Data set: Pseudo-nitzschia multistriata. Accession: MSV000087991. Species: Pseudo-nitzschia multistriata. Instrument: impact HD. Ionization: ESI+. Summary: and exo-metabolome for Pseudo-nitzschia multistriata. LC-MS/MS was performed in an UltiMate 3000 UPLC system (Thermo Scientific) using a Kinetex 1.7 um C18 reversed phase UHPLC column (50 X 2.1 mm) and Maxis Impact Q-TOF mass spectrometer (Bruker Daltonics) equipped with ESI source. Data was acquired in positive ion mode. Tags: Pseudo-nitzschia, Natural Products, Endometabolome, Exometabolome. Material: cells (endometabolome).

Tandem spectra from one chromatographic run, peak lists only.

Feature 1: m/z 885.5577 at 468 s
# mz | Abund
433.2945 | 2
516.2557 | 2
576.2632 | 2
594.2814 | 2
825.5352 | 6
826.5377 | 4
827.5481 | 2
882.5027 | 2
885.5575 | 100

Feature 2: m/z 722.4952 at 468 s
# mz | Abund
439.1993 | 19
495.2617 | 93
496.2624 | 36
551.3264 | 100
552.3292 | 45
607.3917 | 69
608.3935 | 36
663.4562 | 41
664.4586 | 17
685.4355 | 17

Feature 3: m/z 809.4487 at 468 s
# mz | Abund
285.2261 | 6
555.2156 | 21
556.2217 | 5
581.2306 | 6
585.4545 | 8
587.4599 | 4
807.4352 | 3
809.4506 | 100

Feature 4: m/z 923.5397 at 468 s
# mz | Abund
583.2089 | 14
625.2217 | 43
626.2249 | 23
627.2167 | 17
642.2222 | 13
643.2324 | 100
644.2348 | 31
645.2238 | 39
646.2372 | 13
921.5377 | 21

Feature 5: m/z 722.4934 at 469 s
# mz | Abund
439.1985 | 17
495.2626 | 100
496.2669 | 30
551.3273 | 99
552.3295 | 38
607.3918 | 70
608.3920 | 32
663.4526 | 26
664.4590 | 15
685.4388 | 14

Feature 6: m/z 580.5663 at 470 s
# mz | Abund
310.2610 | 100
311.2667 | 29
344.3408 | 11
562.5533 | 10

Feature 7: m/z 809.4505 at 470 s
# mz | Abund
184.0504 | 5
555.1757 | 6
555.2200 | 17
556.2179 | 5
581.2410 | 15
582.2438 | 5
585.4479 | 6
587.4695 | 6
807.4319 | 15
809.4487 | 100

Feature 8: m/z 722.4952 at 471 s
# mz | Abund
439.1953 | 18
495.2612 | 100
496.2668 | 30
551.3262 | 95
552.3292 | 43
607.3897 | 63
608.3931 | 28
663.4525 | 37
664.4552 | 21
685.4365 | 14

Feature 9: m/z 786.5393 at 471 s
# mz | Abund
122.0643 | 26
124.0553 | 65
495.2637 | 34
551.3261 | 43
555.2197 | 26
561.4474 | 100
562.4501 | 29
607.3920 | 38
783.4366 | 64
784.4388 | 36

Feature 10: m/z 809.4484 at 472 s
# mz | Abund
123.0089 | 4
145.1035 | 4
270.9727 | 5
307.1377 | 4
555.2232 | 22
581.2321 | 17
582.2495 | 5
583.4341 | 6
587.4579 | 9
809.4510 | 100

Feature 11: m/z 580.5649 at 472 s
# mz | Abund
123.0487 | 10
137.0670 | 5
207.0801 | 5
207.1038 | 6
310.2604 | 100
311.2651 | 34
344.3434 | 13
562.5585 | 12
563.5615 | 12
577.4029 | 5

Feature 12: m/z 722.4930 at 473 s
# mz | Abund
439.1987 | 18
495.2625 | 81
496.2673 | 34
551.3267 | 100
552.3301 | 48
607.3907 | 68
608.3941 | 29
663.4589 | 28
664.4581 | 22
685.4399 | 17

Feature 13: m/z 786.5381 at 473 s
# mz | Abund
122.0658 | 28
124.0565 | 57
495.2586 | 26
551.3262 | 31
555.2164 | 31
561.4481 | 100
562.4492 | 34
607.3912 | 23
783.4359 | 67
784.4377 | 36

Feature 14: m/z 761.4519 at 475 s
# mz | Abund
285.2260 | 5
325.2228 | 20
326.2272 | 6
495.2657 | 5
535.4333 | 100
536.4327 | 35
537.4322 | 8
551.2499 | 14
551.3243 | 7
761.4448 | 10

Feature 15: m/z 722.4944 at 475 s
# mz | Abund
439.1972 | 18
495.2611 | 94
496.2664 | 31
551.3264 | 100
552.3285 | 39
607.3897 | 83
608.3935 | 42
663.4575 | 38
664.4606 | 22
685.4360 | 17

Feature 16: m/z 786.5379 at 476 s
# mz | Abund
122.0652 | 27
124.0560 | 62
495.2606 | 29
551.3272 | 30
555.2239 | 24
561.4498 | 100
562.4538 | 31
607.3892 | 33
783.4341 | 81
784.4382 | 40

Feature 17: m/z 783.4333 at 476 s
# mz | Abund
122.0661 | 24
124.0556 | 23
495.2629 | 17
551.3251 | 25
555.2191 | 32
561.4488 | 48
607.3856 | 21
608.3951 | 9
663.4555 | 8
783.4332 | 100

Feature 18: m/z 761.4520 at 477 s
# mz | Abund
102.0919 | 5
325.2195 | 21
326.2271 | 8
495.2609 | 6
535.4317 | 100
536.4328 | 35
537.4348 | 11
551.2502 | 15
551.3303 | 5
761.4543 | 20

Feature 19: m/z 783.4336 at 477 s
# mz | Abund
122.0660 | 34
124.0561 | 25
495.2642 | 12
551.3253 | 24
555.2205 | 29
556.2200 | 9
561.4440 | 49
562.4476 | 11
607.3882 | 23
783.4344 | 100

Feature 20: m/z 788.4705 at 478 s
# mz | Abund
124.0554 | 35
495.2577 | 22
551.3248 | 31
552.3304 | 14
561.4473 | 100
562.4514 | 56
607.3904 | 24
608.3969 | 15
663.4553 | 21
788.4722 | 15

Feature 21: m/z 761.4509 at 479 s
# mz | Abund
102.0927 | 4
285.2257 | 4
325.2232 | 23
326.2193 | 4
535.4301 | 100
536.4324 | 36
537.4432 | 6
551.2485 | 11
551.3295 | 5
761.4530 | 12

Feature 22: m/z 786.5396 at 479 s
# mz | Abund
122.0654 | 40
124.0553 | 57
495.2625 | 23
551.3271 | 33
555.2205 | 28
561.4478 | 100
562.4497 | 36
607.3890 | 31
783.4323 | 74
784.4357 | 46

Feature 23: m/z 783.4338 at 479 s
# mz | Abund
122.0648 | 35
124.0564 | 28
495.2640 | 19
551.3277 | 32
555.2171 | 26
556.2165 | 11
561.4480 | 56
607.3932 | 27
663.4547 | 12
783.4327 | 100

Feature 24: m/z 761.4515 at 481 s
# mz | Abund
102.0941 | 5
325.2210 | 20
326.2245 | 8
495.2650 | 5
535.4312 | 100
536.4315 | 26
537.4400 | 8
551.2474 | 13
551.3226 | 5
761.4503 | 8

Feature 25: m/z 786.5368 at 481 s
# mz | Abund
122.0639 | 23
124.0552 | 44
551.3258 | 24
555.2156 | 20
561.4484 | 100
562.4503 | 31
607.3898 | 25
663.4506 | 20
783.4330 | 51
784.4357 | 34

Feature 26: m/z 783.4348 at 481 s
# mz | Abund
122.0649 | 28
124.0558 | 29
495.2596 | 16
551.3208 | 18
555.2166 | 20
561.4451 | 53
562.4525 | 11
607.3903 | 15
663.4572 | 12
783.4343 | 100

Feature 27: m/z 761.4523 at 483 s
# mz | Abund
102.0931 | 7
248.9842 | 6
285.2308 | 9
325.2209 | 23
326.2242 | 5
535.4302 | 100
536.4350 | 30
537.4370 | 6
551.2511 | 14
761.4542 | 16

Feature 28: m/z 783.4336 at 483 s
# mz | Abund
122.0649 | 31
124.0553 | 27
495.2618 | 19
551.3214 | 20
555.2203 | 43
561.4469 | 49
562.4534 | 11
607.3924 | 21
663.4583 | 12
783.4341 | 100

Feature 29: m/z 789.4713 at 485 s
# mz | Abund
124.0562 | 41
194.9821 | 16
325.2248 | 15
351.2353 | 14
495.2651 | 18
551.3267 | 27
561.4480 | 100
562.4514 | 64
607.3912 | 24
663.4513 | 17

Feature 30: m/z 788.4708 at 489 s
# mz | Abund
122.0649 | 13
124.0563 | 24
194.9814 | 16
479.2121 | 12
495.2619 | 24
551.3273 | 35
552.3256 | 12
561.4470 | 100
562.4542 | 31
607.3918 | 29

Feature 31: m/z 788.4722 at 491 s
# mz | Abund
122.0648 | 12
124.0559 | 47
194.9803 | 19
495.2597 | 23
551.3256 | 24
561.4489 | 100
562.4524 | 32
607.3893 | 21
608.3915 | 13
663.4560 | 16

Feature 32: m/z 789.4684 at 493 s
# mz | Abund
124.0561 | 23
194.9808 | 12
479.2158 | 11
495.2639 | 17
551.3277 | 20
552.3328 | 8
561.4464 | 100
562.4518 | 33
607.3932 | 8
787.4689 | 11

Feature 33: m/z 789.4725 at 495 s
# mz | Abund
124.0568 | 35
194.9807 | 15
479.2133 | 25
495.2596 | 27
551.3278 | 25
561.4470 | 100
562.4446 | 35
607.3924 | 20
608.3939 | 21
787.4667 | 21

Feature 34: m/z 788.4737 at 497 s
# mz | Abund
124.0562 | 33
194.9816 | 22
351.2399 | 13
479.2159 | 25
495.2636 | 16
551.3250 | 29
561.4474 | 100
562.4520 | 41
607.3939 | 24
663.4549 | 22

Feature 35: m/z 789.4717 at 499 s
# mz | Abund
124.0544 | 18
194.9821 | 15
479.2138 | 28
495.2612 | 20
551.3248 | 23
561.4493 | 100
562.4495 | 41
563.4524 | 10
607.3878 | 15
787.4645 | 21

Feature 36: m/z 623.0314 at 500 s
# mz | Abund
393.9633 | 27
413.9693 | 18
415.9641 | 10
455.9829 | 21
475.9868 | 19
477.9838 | 37
540.0034 | 100
541.0107 | 12
558.0126 | 37
623.0324 | 96

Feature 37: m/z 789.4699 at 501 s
# mz | Abund
124.0556 | 37
194.9791 | 19
351.2427 | 13
479.2105 | 19
495.2635 | 13
551.3219 | 18
561.4471 | 100
562.4478 | 43
607.3922 | 13
787.4657 | 12

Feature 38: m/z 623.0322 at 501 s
# mz | Abund
331.9424 | 16
393.9643 | 20
413.9690 | 17
415.9655 | 15
455.9806 | 24
475.9887 | 19
477.9843 | 37
540.0025 | 100
558.0136 | 32
623.0323 | 97

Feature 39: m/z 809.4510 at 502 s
# mz | Abund
184.0538 | 4
194.9811 | 4
273.1672 | 3
285.2154 | 3
555.2191 | 8
581.2386 | 9
582.2206 | 3
585.4539 | 3
587.4630 | 8
809.4496 | 100

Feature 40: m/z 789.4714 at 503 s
# mz | Abund
124.0562 | 42
194.9796 | 25
479.2139 | 20
495.2669 | 23
551.3232 | 22
561.4482 | 100
562.4550 | 38
607.3889 | 18
663.4591 | 14
789.4775 | 14

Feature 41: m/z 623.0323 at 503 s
# mz | Abund
331.9394 | 10
393.9634 | 22
415.9629 | 9
455.9809 | 17
475.9874 | 24
477.9816 | 29
540.0036 | 100
541.0047 | 13
558.0154 | 31
623.0315 | 96

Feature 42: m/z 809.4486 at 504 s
# mz | Abund
123.0485 | 4
184.0512 | 4
555.2220 | 12
556.2180 | 6
581.2368 | 10
582.2453 | 4
585.4489 | 5
587.4655 | 7
588.4597 | 4
809.4539 | 100

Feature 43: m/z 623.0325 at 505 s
# mz | Abund
393.9625 | 24
413.9708 | 14
415.9661 | 17
455.9816 | 19
475.9880 | 33
477.9836 | 36
540.0028 | 100
541.0082 | 11
558.0156 | 33
623.0320 | 97

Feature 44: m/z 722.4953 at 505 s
# mz | Abund
439.1974 | 14
495.2631 | 81
496.2643 | 29
551.3262 | 100
552.3301 | 44
607.3915 | 78
608.3963 | 32
663.4570 | 32
664.4561 | 18
685.4355 | 22

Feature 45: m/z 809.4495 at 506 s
# mz | Abund
184.0490 | 4
547.4749 | 4
555.2231 | 11
556.2175 | 6
581.2349 | 15
582.2335 | 6
583.2372 | 5
585.4561 | 5
587.4584 | 6
809.4488 | 100

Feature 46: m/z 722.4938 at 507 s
# mz | Abund
439.1976 | 19
495.2614 | 100
496.2655 | 29
551.3261 | 85
552.3306 | 38
607.3905 | 62
608.3939 | 22
663.4547 | 34
664.4661 | 17
685.4369 | 16

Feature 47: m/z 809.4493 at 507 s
# mz | Abund
184.0483 | 6
201.1441 | 3
285.2232 | 3
555.2142 | 14
556.2231 | 5
581.2335 | 15
583.2489 | 4
585.4431 | 4
587.4638 | 9
809.4500 | 100

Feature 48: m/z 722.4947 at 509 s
# mz | Abund
439.1969 | 24
495.2628 | 81
496.2632 | 29
551.3260 | 100
552.3301 | 34
607.3913 | 78
608.3948 | 36
663.4550 | 39
664.4593 | 15
685.4364 | 18

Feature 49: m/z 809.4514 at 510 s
# mz | Abund
555.2196 | 20
556.2213 | 5
581.2390 | 9
582.2388 | 4
583.4341 | 3
585.4430 | 4
587.4624 | 9
588.4610 | 3
807.4286 | 4
809.4498 | 100

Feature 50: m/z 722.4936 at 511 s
# mz | Abund
439.1976 | 17
495.2625 | 100
496.2627 | 32
551.3262 | 93
552.3267 | 36
607.3938 | 97
608.3959 | 40
663.4532 | 41
664.4574 | 21
685.4399 | 10

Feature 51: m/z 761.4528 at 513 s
# mz | Abund
184.0508 | 6
285.2262 | 4
325.2216 | 12
326.2281 | 5
535.4305 | 100
536.4337 | 38
537.4404 | 5
551.2491 | 8
761.4527 | 12

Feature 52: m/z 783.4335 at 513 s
# mz | Abund
122.0650 | 23
124.0560 | 28
495.2622 | 17
551.3234 | 19
555.2174 | 35
556.2193 | 12
561.4476 | 43
562.4512 | 11
607.3862 | 19
783.4331 | 100

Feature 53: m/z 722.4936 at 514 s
# mz | Abund
439.1982 | 29
495.2613 | 76
496.2667 | 23
551.3261 | 100
552.3304 | 40
607.3895 | 75
608.3926 | 36
663.4538 | 32
664.4609 | 14
685.4346 | 10

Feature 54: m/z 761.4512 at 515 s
# mz | Abund
184.0496 | 11
230.9748 | 4
285.2294 | 4
325.2218 | 15
535.4313 | 100
536.4333 | 30
537.4337 | 6
551.2448 | 10
761.4521 | 12

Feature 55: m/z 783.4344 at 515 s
# mz | Abund
122.0651 | 27
124.0555 | 32
495.2622 | 15
551.3286 | 19
555.2169 | 29
556.2224 | 9
561.4440 | 32
607.3914 | 20
663.4636 | 13
783.4349 | 100

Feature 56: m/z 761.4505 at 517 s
# mz | Abund
102.0922 | 6
184.0479 | 9
325.2245 | 19
535.4305 | 100
536.4337 | 35
537.4339 | 8
551.2458 | 7
551.3245 | 4
607.3972 | 5
761.4526 | 10

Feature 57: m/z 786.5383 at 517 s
# mz | Abund
124.0559 | 65
495.2608 | 36
551.3250 | 42
555.2190 | 28
561.4471 | 98
562.4506 | 28
563.4620 | 48
607.3896 | 38
783.4344 | 100
784.4343 | 53

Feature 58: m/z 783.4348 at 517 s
# mz | Abund
122.0654 | 17
124.0553 | 26
495.2616 | 15
551.3278 | 25
555.2189 | 26
556.2199 | 13
561.4485 | 38
607.3932 | 20
663.4561 | 10
783.4334 | 100

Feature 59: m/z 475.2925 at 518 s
# mz | Abund
125.0298 | 7
149.0700 | 8
251.0297 | 100
252.0315 | 10
307.0969 | 65
308.1017 | 24
363.1647 | 35
364.1617 | 8
419.2337 | 9
473.3387 | 17

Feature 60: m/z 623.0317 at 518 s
# mz | Abund
393.9628 | 17
413.9693 | 13
415.9657 | 11
455.9818 | 17
475.9893 | 21
477.9845 | 34
540.0028 | 91
541.0049 | 11
558.0143 | 32
623.0315 | 100

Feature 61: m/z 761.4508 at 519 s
# mz | Abund
102.0938 | 5
184.0491 | 9
285.2276 | 7
325.2220 | 16
535.4305 | 100
536.4324 | 35
537.4371 | 7
551.2468 | 9
761.4492 | 9

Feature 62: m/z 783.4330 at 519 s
# mz | Abund
122.0657 | 21
124.0561 | 13
495.2633 | 10
551.3246 | 14
555.2192 | 28
556.2179 | 8
561.4469 | 33
607.3941 | 13
663.4550 | 10
783.4337 | 100

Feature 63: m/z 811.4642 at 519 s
# mz | Abund
351.2357 | 4
353.2556 | 5
555.2219 | 24
581.2358 | 10
583.2517 | 17
584.2551 | 5
587.4587 | 10
589.4779 | 28
809.4468 | 78
811.4637 | 100

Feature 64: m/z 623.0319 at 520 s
# mz | Abund
331.9410 | 12
393.9612 | 21
413.9696 | 14
415.9648 | 14
455.9825 | 20
475.9888 | 25
477.9840 | 35
540.0032 | 100
558.0130 | 34
623.0319 | 98

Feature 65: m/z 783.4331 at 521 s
# mz | Abund
122.0646 | 14
124.0551 | 9
184.0500 | 5
495.2684 | 5
551.3318 | 5
555.2191 | 38
556.2202 | 9
561.4462 | 12
607.3905 | 7
783.4343 | 100

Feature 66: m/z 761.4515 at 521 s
# mz | Abund
102.0920 | 9
184.0500 | 33
285.2275 | 6
325.2230 | 22
535.4310 | 100
536.4340 | 41
537.4375 | 11
551.2492 | 10
552.2526 | 5
761.4469 | 13

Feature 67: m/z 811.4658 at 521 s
# mz | Abund
184.0497 | 5
270.9701 | 3
555.2183 | 22
556.2230 | 7
557.2148 | 3
581.2357 | 7
583.2526 | 16
589.4816 | 6
809.4515 | 62
811.4647 | 100

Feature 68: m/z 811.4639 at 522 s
# mz | Abund
198.9496 | 7
270.9689 | 4
555.2189 | 31
556.2183 | 5
581.2415 | 11
583.2508 | 13
809.4509 | 70
811.4625 | 100

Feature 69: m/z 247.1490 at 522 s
# mz | Abund
107.0258 | 4
124.0559 | 100
125.0611 | 15
148.0583 | 31
149.0576 | 6
165.0909 | 13

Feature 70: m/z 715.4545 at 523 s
# mz | Abund
176.9676 | 7
194.9800 | 100
195.9826 | 8
198.9519 | 8
337.1483 | 7
521.4568 | 21
522.4624 | 9
712.4152 | 9
713.3915 | 75
715.4570 | 7

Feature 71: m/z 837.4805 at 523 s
# mz | Abund
198.9518 | 6
581.2318 | 11
583.2520 | 19
584.2595 | 7
752.4619 | 6
783.4325 | 11
833.4426 | 6
834.4481 | 7
835.4689 | 18
837.4807 | 100

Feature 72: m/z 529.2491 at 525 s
# mz | Abund
124.9053 | 6
198.9516 | 100
216.9650 | 15
435.1850 | 27
436.1834 | 7
437.1964 | 69
438.2002 | 15
527.2321 | 9
529.2490 | 28

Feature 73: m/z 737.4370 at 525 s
# mz | Abund
176.9695 | 5
186.9734 | 8
198.9521 | 97
216.9651 | 15
254.9682 | 9
273.1635 | 8
487.2338 | 6
509.2230 | 7
735.4243 | 6
737.4380 | 100

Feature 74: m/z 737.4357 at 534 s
# mz | Abund
194.9818 | 21
198.9521 | 83
285.2271 | 7
435.1866 | 8
461.2213 | 8
487.2364 | 7
509.2200 | 11
547.4653 | 15
549.4862 | 15
737.4384 | 100

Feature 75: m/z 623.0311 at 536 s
# mz | Abund
393.9596 | 19
413.9684 | 11
415.9641 | 18
455.9819 | 16
475.9862 | 19
477.9844 | 36
540.0034 | 89
541.0068 | 14
558.0121 | 32
623.0323 | 100

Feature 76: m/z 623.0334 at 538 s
# mz | Abund
331.9420 | 13
351.9474 | 15
393.9615 | 19
415.9625 | 13
455.9803 | 17
475.9880 | 22
477.9817 | 35
540.0043 | 100
558.0132 | 31
623.0330 | 96

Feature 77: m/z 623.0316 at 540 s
# mz | Abund
331.9409 | 15
393.9619 | 22
413.9687 | 17
415.9668 | 16
455.9825 | 18
475.9900 | 21
477.9861 | 35
540.0038 | 96
558.0134 | 35
623.0325 | 100

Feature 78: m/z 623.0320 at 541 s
# mz | Abund
393.9611 | 23
413.9695 | 14
415.9629 | 13
455.9823 | 13
475.9877 | 18
477.9852 | 33
540.0038 | 100
541.0057 | 14
558.0129 | 26
623.0314 | 95

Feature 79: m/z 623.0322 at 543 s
# mz | Abund
393.9627 | 22
413.9690 | 13
415.9635 | 14
455.9799 | 16
475.9873 | 20
477.9845 | 37
540.0034 | 84
541.0030 | 8
558.0153 | 31
623.0325 | 100

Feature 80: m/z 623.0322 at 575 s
# mz | Abund
331.9415 | 13
393.9630 | 20
413.9683 | 14
415.9653 | 16
455.9825 | 20
475.9881 | 24
477.9850 | 39
540.0035 | 94
558.0153 | 31
623.0317 | 100

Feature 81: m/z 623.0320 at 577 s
# mz | Abund
393.9627 | 22
413.9702 | 15
415.9644 | 11
455.9824 | 20
475.9888 | 19
477.9842 | 38
540.0027 | 87
541.0060 | 13
558.0140 | 36
623.0322 | 100

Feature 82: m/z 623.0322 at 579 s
# mz | Abund
393.9612 | 19
413.9702 | 13
415.9644 | 11
455.9802 | 20
475.9891 | 21
477.9832 | 34
540.0034 | 92
541.0052 | 14
558.0146 | 26
623.0319 | 100

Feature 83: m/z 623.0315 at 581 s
# mz | Abund
331.9424 | 12
393.9625 | 22
413.9680 | 16
415.9652 | 12
455.9816 | 19
475.9886 | 22
477.9842 | 36
540.0033 | 94
558.0146 | 34
623.0318 | 100
